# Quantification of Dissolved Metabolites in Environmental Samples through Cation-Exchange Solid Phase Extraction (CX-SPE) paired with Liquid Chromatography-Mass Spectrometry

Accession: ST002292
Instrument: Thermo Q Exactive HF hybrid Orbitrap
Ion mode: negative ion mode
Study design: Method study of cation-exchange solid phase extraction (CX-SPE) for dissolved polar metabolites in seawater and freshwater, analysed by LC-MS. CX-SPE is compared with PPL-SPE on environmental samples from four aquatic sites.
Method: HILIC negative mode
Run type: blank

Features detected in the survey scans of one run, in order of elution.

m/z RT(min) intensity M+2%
94.997 6.17 3.9e4 -
61.027 6.19 6.1e4 -
108.995 6.23 4.9e4 -
172.991 6.28 2.3e5 -
116.934 6.28 1.7e5 -
328.156 6.28 5.2e4 -
285.271 6.28 4.5e4 -
146.024 6.30 7.6e4 -
66.009 6.31 2.6e5 -
108.019 6.31 1.6e5 -
134.071 6.31 1.3e5 -
104.024 6.31 1.2e5 -
179.057 6.31 5.3e4 -
117.019 6.31 4.0e4 -
69.008 6.33 1.2e5 -
135.030 6.33 6.7e4 -
281.249 6.33 6.4e4 -
421.170 6.33 5.2e4 -
132.029 6.33 4.1e4 -
97.003 6.33 4.0e4 -
112.051 6.33 3.6e4 -
126.030 6.33 3.5e4 -
239.140 6.34 1.3e5 -
254.013 6.34 9.7e4 -
238.128 6.34 9.1e4 -
223.018 6.34 6.6e4 -
110.939 6.34 4.4e4 -
94.962 6.34 4.4e4 -
215.010 6.34 4.2e4 -
379.138 6.34 4.0e4 -
61.003 6.37 5.0e4 -
203.997 6.37 4.0e4 -
247.061 6.37 3.7e4 -
61.001 6.39 2.7e5 -
61.027 6.39 5.9e4 -
132.867 6.42 1.3e5 -
110.071 6.42 7.5e4 -
215.105 6.42 4.9e4 -
208.042 6.42 4.8e4 -
158.035 6.42 4.6e4 -
193.073 6.42 4.3e4 -
182.047 6.42 3.8e4 -
252.101 6.42 3.6e4 -
146.046 6.42 3.5e4 -
199.062 6.44 5.2e4 -
145.983 6.44 4.2e4 -
134.071 6.45 1.3e5 -
164.082 6.45 9.4e4 -
150.030 6.45 7.2e4 -
139.051 6.45 6.2e4 -
112.039 6.45 5.9e4 -
155.035 6.45 5.3e4 -
159.030 6.45 5.0e4 -
223.073 6.45 4.8e4 -
227.192 6.45 4.7e4 -
151.039 6.45 3.6e4 -
127.075 6.47 4.4e4 -
183.983 6.48 6.5e4 -
117.091 6.48 4.2e4 -
157.025 6.50 6.7e4 -
170.082 6.50 5.3e4 -
273.077 6.50 4.4e4 -
310.130 6.50 3.9e4 -
193.050 6.52 4.8e4 -
140.985 6.53 1.1e5 -
136.991 6.53 8.1e4 -
61.027 6.53 7.0e4 -
119.946 6.53 4.0e4 -
224.093 6.55 9.8e4 -
160.062 6.55 8.8e4 -
227.105 6.55 6.1e4 -
147.030 6.55 5.3e4 -
121.059 6.55 4.7e4 -
193.073 6.55 4.4e4 -
242.105 6.55 4.3e4 -
211.074 6.55 4.2e4 -
197.083 6.55 4.1e4 -
255.100 6.55 4.1e4 -
149.083 6.55 3.7e4 -
126.030 6.55 3.6e4 -
124.051 6.56 2.0e5 -
123.067 6.56 1.0e5 -
79.029 6.56 6.5e4 -
135.030 6.56 5.7e4 -
205.073 6.56 4.2e4 -
207.050 6.56 4.1e4 -
153.030 6.56 3.8e4 -
436.165 6.56 3.8e4 -
61.009 6.56 3.7e4 -
269.104 6.56 3.7e4 -
178.073 6.56 3.7e4 -
137.046 6.56 3.7e4 -
95.984 6.56 3.6e4 -
167.053 6.58 1.4e5 -
134.071 6.58 1.0e5 -
109.051 6.58 4.6e4 -
122.967 6.59 1.5e5 -
162.030 6.59 4.8e4 -
161.002 6.59 4.4e4 -
187.073 6.59 3.5e4 -
